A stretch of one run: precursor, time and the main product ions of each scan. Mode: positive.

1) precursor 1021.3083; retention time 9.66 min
#peak_mz	Rel. Int. %
1021.3025	100
184.0730	13
59.0618	3
1018.0495	2
185.0754	2
996.7714	2
693.4963	1

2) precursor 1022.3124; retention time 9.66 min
#peak_mz	Rel. Int. %
1022.3031	100
184.0726	11
963.6699	4
59.0627	3
839.6989	2
963.6968	2
839.6663	2

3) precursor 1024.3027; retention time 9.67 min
#peak_mz	Rel. Int. %
1024.3027	100
184.0732	13
840.7063	3
965.6711	3
964.6856	3
964.7313	2
840.6852	2
839.6654	2
818.7228	2
811.5851	2
59.0688	1
59.0606	1
1015.6736	1
975.7705	1

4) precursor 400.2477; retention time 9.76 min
#peak_mz	Rel. Int. %
88.1139	100
383.2780	17
271.1537	11
339.9605	11
277.2209	5
102.1301	5
381.9170	4
313.1789	2
220.9164	1
133.0877	1

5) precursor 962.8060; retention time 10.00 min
#peak_mz	Rel. Int. %
962.7977	100
945.7534	11
100.1121	3
877.7189	3
927.7848	2
184.0736	1
902.6444	1
59.0622	1
959.7291	1
864.6930	1
927.8264	1
902.7292	1
875.7183	1

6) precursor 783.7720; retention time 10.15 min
#peak_mz	Rel. Int. %
510.4598	100
538.4905	97
524.4744	83
509.4556	50
537.4888	43
523.4751	42
552.5021	16
724.4986	11
495.4431	7
710.6758	6
496.4422	6
566.5237	6
184.0742	6
600.5029	5

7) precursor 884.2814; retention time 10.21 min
#peak_mz	Rel. Int. %
884.2802	100
579.8199	21
580.8292	20
611.8802	13
612.8889	9
581.8352	7
613.8935	3
599.5020	3
575.5012	2
573.4797	2
578.8251	2
579.7582	1
699.5252	1
577.8089	1

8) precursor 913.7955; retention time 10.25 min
#peak_mz	Rel. Int. %
913.7855	100
901.7236	4
609.8649	4
611.8776	4
610.8682	4
828.7120	4
608.8606	4
59.0633	3
612.8875	2
834.5447	1
613.8942	1
855.6607	1
552.5054	1
853.7014	1

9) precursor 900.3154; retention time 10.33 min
#peak_mz	Rel. Int. %
900.3085	100
601.5175	58
578.5245	29
603.5345	27
626.5213	26
596.8572	26
595.8511	23
612.8875	19
577.5174	16
883.7697	16
882.7654	15
552.5067	13
611.8818	12
625.5178	11

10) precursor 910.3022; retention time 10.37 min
#peak_mz	Rel. Int. %
910.3019	100
606.8427	19
607.8524	17
605.8419	13
608.8625	13
609.8671	10
610.8732	9
611.8793	6
612.8851	3
565.5195	3
613.9024	2
604.8419	1
907.3746	1
893.7411	1

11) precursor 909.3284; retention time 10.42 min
#peak_mz	Rel. Int. %
605.8405	100
606.8490	92
607.8534	87
604.8328	85
608.8580	81
609.8633	71
610.8729	44
611.8769	32
612.8846	15
603.8353	7
613.8885	5
906.3876	4
724.5362	4
614.8959	4

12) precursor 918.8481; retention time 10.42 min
#peak_mz	Rel. Int. %
613.8905	100
614.8964	32
612.8865	12
615.8969	2

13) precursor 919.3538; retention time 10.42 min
#peak_mz	Rel. Int. %
919.3522	100
614.8946	70
613.8907	55
615.9016	12
612.8865	9
916.4182	3
611.9341	1

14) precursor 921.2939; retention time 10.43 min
#peak_mz	Rel. Int. %
921.3042	100
615.8991	14
616.9027	12
614.8962	8
613.8942	3
612.8889	1
632.8540	1
633.8563	1
918.3473	1

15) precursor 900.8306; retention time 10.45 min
#peak_mz	Rel. Int. %
601.5170	100
603.5325	65
883.7736	23
599.5018	15
627.5336	10
577.5176	8
865.7660	3
605.5493	2
575.5047	2
897.9219	2
339.2890	2
263.2359	2
265.2516	2
579.5300	1

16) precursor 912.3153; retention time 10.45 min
#peak_mz	Rel. Int. %
912.3110	100
608.8587	24
609.8653	22
607.8530	21
610.8707	17
611.8787	11
612.8860	7
613.8942	3
606.8451	2

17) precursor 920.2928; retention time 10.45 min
#peak_mz	Rel. Int. %
615.8961	100
614.8930	89
613.8898	36
616.8984	5
612.8842	3
917.4058	2

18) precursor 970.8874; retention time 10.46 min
#peak_mz	Rel. Int. %
845.5426	100
88.1132	83
935.6926	35
875.5823	35
621.2977	33
935.6686	28
893.5975	22
845.5038	18
791.5602	17
905.6229	16
761.4970	13
863.5505	11
691.5103	11
593.2753	10

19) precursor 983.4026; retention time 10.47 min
#peak_mz	Rel. Int. %
983.3942	100
88.1126	9
923.3159	6
965.7282	3
637.5634	3
925.3001	3
610.5147	1
923.2867	1
925.3284	1
924.3129	1
355.0767	1
89.1195	1
100.1152	1
810.5884	1

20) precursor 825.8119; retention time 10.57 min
#peak_mz	Rel. Int. %
825.8015	100
552.5065	39
551.5037	21
524.4767	3
580.5391	3
752.7240	2
523.4717	2
579.5374	1
686.6786	1

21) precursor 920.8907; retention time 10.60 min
#peak_mz	Rel. Int. %
88.1131	100
885.8335	43
603.5298	14
782.7709	13
797.7856	12
826.8251	11
59.0623	10
781.7460	7
100.1135	7
799.8090	6
614.8884	6
917.8688	6
885.7460	6
835.6512	5

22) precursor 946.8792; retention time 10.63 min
#peak_mz	Rel. Int. %
946.8661	100
643.9341	8
642.9296	7
88.1127	7
611.8754	5
184.0729	4
644.9379	4
610.8720	4
641.9202	3
612.8874	3
645.9490	1
928.9003	1
609.8717	1
825.8040	1

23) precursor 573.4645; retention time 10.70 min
#peak_mz	Rel. Int. %
573.4603	100
59.0643	23
413.2696	9
513.1990	5
515.1890	3
85.0976	3
356.3016	3
513.2277	2
368.2136	2
88.1146	2
415.2660	2
211.0888	2
441.2658	1
412.3561	1

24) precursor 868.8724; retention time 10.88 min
#peak_mz	Rel. Int. %
581.5382	100
580.5358	98
579.5327	49
866.0469	3
253.2523	2
254.2555	2
578.6848	2

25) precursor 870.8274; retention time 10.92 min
#peak_mz	Rel. Int. %
870.8282	100
582.5428	26
581.5394	19
583.5481	18
580.5380	8
579.5413	1
685.6036	1
785.5821	1
811.5143	1
184.0731	1
580.6883	1
797.7780	1

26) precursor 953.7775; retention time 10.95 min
#peak_mz	Rel. Int. %
953.7802	100
871.7697	72
846.5391	6
868.7706	6
846.5642	3
876.5928	2
810.5863	2
868.5313	2
828.8356	2
936.6949	2
893.6577	2
935.6100	2
622.2994	2
893.7505	2

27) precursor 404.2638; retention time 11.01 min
#peak_mz	Rel. Int. %
386.3561	100
88.1143	86
369.2993	68
102.1281	43
369.2292	38
369.2603	23
123.0777	22
342.9463	14
223.0607	6

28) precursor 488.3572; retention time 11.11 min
#peak_mz	Rel. Int. %
488.3593	100
471.3288	58
88.1137	14
359.2047	14
370.3530	12
277.2145	9
133.0867	6
165.0909	5
121.0648	4
102.1250	4
233.1927	3
177.1126	3
369.3469	3
89.0642	2

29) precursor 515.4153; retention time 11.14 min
#peak_mz	Rel. Int. %
88.1137	100
329.2153	63
143.0184	61
102.1294	60
413.2767	50
55.0227	39
89.1237	28
116.1459	25
89.0053	19
497.3508	15
115.0218	14
428.1710	14
329.2019	12
102.1350	10

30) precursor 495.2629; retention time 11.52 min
#peak_mz	Rel. Int. %
413.2655	100
495.2697	26
102.1279	5
301.1407	4
103.1304	3
435.0332	1
88.1144	1

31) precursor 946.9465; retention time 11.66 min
#peak_mz	Rel. Int. %
619.6013	100
659.5972	18
591.5709	14
929.8895	13
687.6281	3
617.6086	2

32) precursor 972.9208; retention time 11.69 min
#peak_mz	Rel. Int. %
645.6174	100
972.9264	92
617.5866	20
955.9012	14
659.5972	10
673.6453	8
951.8740	8
647.6296	4
687.6335	4
619.6097	2
955.9686	2
647.6480	2
623.2885	1
589.5685	1

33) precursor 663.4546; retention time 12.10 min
#peak_mz	Rel. Int. %
663.4526	100
607.3868	33
495.2634	27
551.3264	24
576.4156	15
562.4059	9
439.2020	9
102.1282	3
383.1358	2
88.1137	2
413.2681	1
603.2679	1
646.5850	1
327.0805	1

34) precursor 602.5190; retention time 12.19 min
#peak_mz	Rel. Int. %
602.5137	100
88.1134	29
212.1177	5
507.1523	4
525.2120	3
417.2647	2
537.2542	2
441.3874	1
555.2562	1
414.2710	1
413.2701	1
585.3267	1

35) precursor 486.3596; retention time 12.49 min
#peak_mz	Rel. Int. %
486.3547	100
88.1133	31
102.1283	3
59.0635	2
426.0433	2
426.1161	2
399.2525	2
451.4080	1
469.4264	1
132.1369	1

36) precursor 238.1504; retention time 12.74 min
#peak_mz	Rel. Int. %
88.1131	100
196.1436	14
221.1526	8
84.0821	6
154.0958	6
196.1100	6
154.0595	4
112.0507	4
98.9756	4
221.1210	3
179.1521	3
155.0830	3
160.0297	2
179.0787	2

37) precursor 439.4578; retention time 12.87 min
#peak_mz	Rel. Int. %
88.1135	100
439.4575	71
352.3543	17
102.1298	17
338.2027	9
89.1150	6
356.1939	5
352.2035	5
379.2217	5
338.2311	4
404.3152	4
352.1803	4
319.2061	3
379.0214	3

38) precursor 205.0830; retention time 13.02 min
#peak_mz	Rel. Int. %
169.9667	100
170.9660	72
186.9936	72
163.9664	67
127.9560	62
187.9944	57
122.9412	32
128.9575	32
145.0528	19
84.9950	19
118.0862	18
103.0083	18
149.0228	17
205.0822	15

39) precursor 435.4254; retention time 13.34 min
#peak_mz	Rel. Int. %
88.1131	100
435.4297	79
352.1973	30
418.3403	11
348.3297	11
89.1174	10
400.3239	9
417.3369	8
352.1637	6
127.0871	5
375.0726	5
375.1317	5
102.1270	4
84.0807	4

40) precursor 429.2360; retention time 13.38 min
#peak_mz	Rel. Int. %
429.2407	100
383.3317	14
88.1135	5
102.1284	5
165.0904	2
103.1320	2
308.9574	2
347.0146	1
412.2641	1
272.1554	1
89.1148	1
368.9785	1
369.1407	1
308.9743	1

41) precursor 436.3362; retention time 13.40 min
#peak_mz	Rel. Int. %
436.3400	100
391.2861	37
149.0232	35
88.1135	19
419.3166	15
102.1296	10
279.1602	9
263.0526	6
335.1837	6
167.0348	5
401.2298	5
401.3477	4
349.2142	4
353.1846	4

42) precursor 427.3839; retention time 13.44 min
#peak_mz	Rel. Int. %
185.1175	100
88.1125	44
344.9897	32
102.1293	23
139.1109	19
315.2521	16
410.3963	13
340.2599	13
367.0009	12
262.9760	9
297.2406	7
323.0138	6
323.0341	6
340.1879	6

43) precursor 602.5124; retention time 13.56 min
#peak_mz	Rel. Int. %
602.5167	100
88.1133	29
212.1182	7
525.2177	3
507.1550	2
542.2611	2
417.2556	2
537.2526	2
567.4013	2
585.4543	1
102.1276	1
357.0680	1
385.3206	1
88.0771	1

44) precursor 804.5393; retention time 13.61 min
#peak_mz	Rel. Int. %
414.2701	100
413.2659	100
804.5452	94
689.6417	21
744.4613	3
745.4748	2
301.1409	2
621.4866	2
302.1475	1
787.6304	1

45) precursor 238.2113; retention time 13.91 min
#peak_mz	Rel. Int. %
88.1133	100
196.1437	12
221.1521	10
196.1092	7
84.0817	7
154.0975	6
112.0510	3
203.0910	3
137.0355	3
98.9758	3
179.1527	3
137.0710	3
179.0790	2
154.0624	2

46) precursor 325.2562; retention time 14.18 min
#peak_mz	Rel. Int. %
88.1133	100
238.1547	17
242.1856	13
264.9912	10
208.1700	8
223.1116	7
308.2575	6
283.1649	5
84.0821	5
224.1079	5
265.0355	4
224.1356	4
127.0870	4
102.1265	3

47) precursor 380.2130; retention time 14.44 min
#peak_mz	Rel. Int. %
102.1289	100
380.2167	73
279.0937	63
88.1136	18
259.9398	17
363.3100	10
201.0458	8
195.1220	6
319.8803	5
338.9702	5
60.0841	4
319.9992	4
251.0486	4
301.8691	3

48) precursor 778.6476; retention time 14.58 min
#peak_mz	Rel. Int. %
743.6197	100
778.6564	92
473.3292	28
221.0480	16
637.5542	13
761.6305	12
725.6119	12
461.2989	8
116.1441	6
491.3397	5
193.0175	4
237.0417	4
489.3215	4
731.5911	4

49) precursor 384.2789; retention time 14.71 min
#peak_mz	Rel. Int. %
384.2770	100
88.1133	46
255.1229	27
297.2293	21
102.1286	18
367.2679	17
193.0852	9
227.1282	7
288.9322	7
367.3540	6
297.1910	6
323.9912	5
214.1552	4
73.0310	4

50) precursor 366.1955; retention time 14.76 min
#peak_mz	Rel. Int. %
279.0935	100
88.1134	50
366.1986	30
201.0460	10
223.1092	2
102.1276	2
324.1890	2
349.2953	2
279.1822	2
349.2688	1

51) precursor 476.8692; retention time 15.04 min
#peak_mz	Rel. Int. %
416.9737	100
356.9625	87
356.9361	54
417.0005	47
86.0978	43
88.1137	35
347.9920	32
102.1303	17
458.9001	12

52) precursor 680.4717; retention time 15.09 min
#peak_mz	Rel. Int. %
663.4543	100
607.3902	31
680.4763	31
551.3280	22
495.2657	19
439.2049	4
383.1403	1

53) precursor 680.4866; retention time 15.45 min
#peak_mz	Rel. Int. %
663.4529	100
607.3895	33
551.3284	22
495.2635	19
439.2027	4
383.1372	1

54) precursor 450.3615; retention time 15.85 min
#peak_mz	Rel. Int. %
59.0631	100
365.1055	26
88.1134	21
60.0654	13
391.2854	9
60.0835	9
102.1292	8
149.0249	4
389.9966	4
415.2329	3
397.3086	3
433.3323	3
351.3412	3
433.2159	2

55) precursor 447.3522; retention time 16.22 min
#peak_mz	Rel. Int. %
149.0243	100
365.1063	32
387.1322	25
406.3106	23
282.9574	19
343.0147	18
387.0229	17
102.1290	15
167.0313	15
348.3253	14
342.9834	13
141.1627	13
327.2251	12
327.0099	11

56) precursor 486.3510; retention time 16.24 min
#peak_mz	Rel. Int. %
486.3542	100
88.1135	36
366.1462	6
399.2520	6
59.0643	5
413.2684	5
426.1084	4
102.1269	4
321.9850	4
269.1034	4
469.4201	4
132.1396	3
451.4159	3
426.1609	3

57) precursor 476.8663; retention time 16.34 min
#peak_mz	Rel. Int. %
416.9018	100
356.9580	90
398.9854	57
88.1148	36
417.0457	34
416.9981	32
398.9013	31
416.9586	29
347.9918	29
414.8275	26
414.8404	26
458.8752	25
441.3275	24
356.9013	24

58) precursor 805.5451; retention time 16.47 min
#peak_mz	Rel. Int. %
805.5492	100
414.2707	80
413.2677	51
415.2723	44
690.6456	28
745.4858	2
745.5234	2
651.5342	2
746.4818	2
769.4828	1
184.0750	1
301.1424	1
743.4401	1

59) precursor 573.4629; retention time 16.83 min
#peak_mz	Rel. Int. %
573.4630	100
59.0636	18
453.1805	3
513.2456	3
415.2677	2
538.3026	2
538.4982	1
412.3621	1
88.1113	1
513.1898	1
355.2916	1
412.3420	1
102.1276	1

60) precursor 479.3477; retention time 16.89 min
#peak_mz	Rel. Int. %
88.1134	100
89.1166	23

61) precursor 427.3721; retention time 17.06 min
#peak_mz	Rel. Int. %
427.3689	100
185.1165	69
88.1137	33
323.0245	23
102.1299	16
315.2524	14
344.9844	11
139.1125	11
410.2809	10
367.0005	9
297.2430	8
367.0445	8
262.9818	6
307.1886	5

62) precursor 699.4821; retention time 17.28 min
#peak_mz	Rel. Int. %
601.5131	100
579.5374	71
309.1328	10
429.2404	7
253.2576	6
697.2693	5
639.8173	4
88.1142	3
639.2747	3
617.2498	3
595.8418	3
697.2380	3
682.4851	2
682.5751	2

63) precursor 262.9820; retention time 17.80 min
#peak_mz	Rel. Int. %
132.1382	100
262.9814	58
143.0553	30
203.1124	24
104.9933	22
101.0091	19
203.0756	16
82.9995	11
143.0184	11
86.0980	8
101.9496	4
146.1531	3
180.9777	3
88.1132	3

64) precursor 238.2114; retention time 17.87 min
#peak_mz	Rel. Int. %
88.1134	100
238.2110	19
196.1456	4
89.1174	3
221.1540	3
84.0835	2
196.1078	2
136.9207	2
154.0969	2
112.0526	1
196.9829	1
179.0841	1
137.0367	1
154.0641	1

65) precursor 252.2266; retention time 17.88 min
#peak_mz	Rel. Int. %
102.1290	100
235.1683	33
88.1133	20
210.1591	15
168.1133	15
126.0667	12
151.0894	7
109.0394	5
179.1078	5
103.1323	5
169.0964	5
210.1225	5
150.0267	5
60.0837	4

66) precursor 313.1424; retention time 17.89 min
#peak_mz	Rel. Int. %
149.0233	100
91.0554	68
313.1460	51
205.0849	31
88.1129	5
296.1961	5
239.0681	4
226.1512	4
259.9398	4
296.1556	4
254.1402	3
296.2233	3
102.1317	3
164.9245	2

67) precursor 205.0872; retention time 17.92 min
#peak_mz	Rel. Int. %
118.0866	100
145.0525	26
84.9964	17
169.9690	13
170.0923	11
142.0944	11
145.0113	8
187.9930	8
103.0050	5
103.0155	4
127.9556	4
149.0262	4
188.0893	4
79.0575	3

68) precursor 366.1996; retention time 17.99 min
#peak_mz	Rel. Int. %
279.0933	100
88.1131	35
366.1993	32
201.0476	12
282.1807	7
296.9164	5
223.1083	4
331.9597	4
181.0614	4
324.1986	3
348.9805	3
265.1234	3
283.1754	3
306.1653	3

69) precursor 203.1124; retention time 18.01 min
#peak_mz	Rel. Int. %
143.0547	100
82.9988	94
101.0090	84
203.1128	40
143.0184	24
119.0192	7
186.1118	6
161.0663	6
101.9500	4
125.0225	4
102.0922	4
84.0020	3
142.9377	3
168.1110	3

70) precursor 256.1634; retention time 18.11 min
#peak_mz	Rel. Int. %
239.1457	100
163.0753	82
256.1665	35
105.0335	22
127.0865	20
214.1550	16
133.0871	14
154.9789	9
85.0416	9
197.0899	7
113.9513	6
173.1272	6
84.0821	5
59.0503	5

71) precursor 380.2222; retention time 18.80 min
#peak_mz	Rel. Int. %
338.9702	100
380.2200	93
214.9544	81
102.1288	56
256.9620	41
259.9611	41
215.9577	39
259.9389	33
279.0915	31
319.9998	26
88.1139	19
260.9587	15
258.0028	13
258.9618	13

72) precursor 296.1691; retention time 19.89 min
#peak_mz	Rel. Int. %
149.0228	100
279.1541	42
279.1795	24
166.0104	19
184.0195	19
254.1504	18
205.0854	15
240.0831	15
254.1824	14
195.0741	12
209.1669	11
88.1129	10
84.0823	9
279.2339	8

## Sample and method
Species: Mus musculus
This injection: genotype: db/m; health: control; material: retina; enos background: +/+
Study: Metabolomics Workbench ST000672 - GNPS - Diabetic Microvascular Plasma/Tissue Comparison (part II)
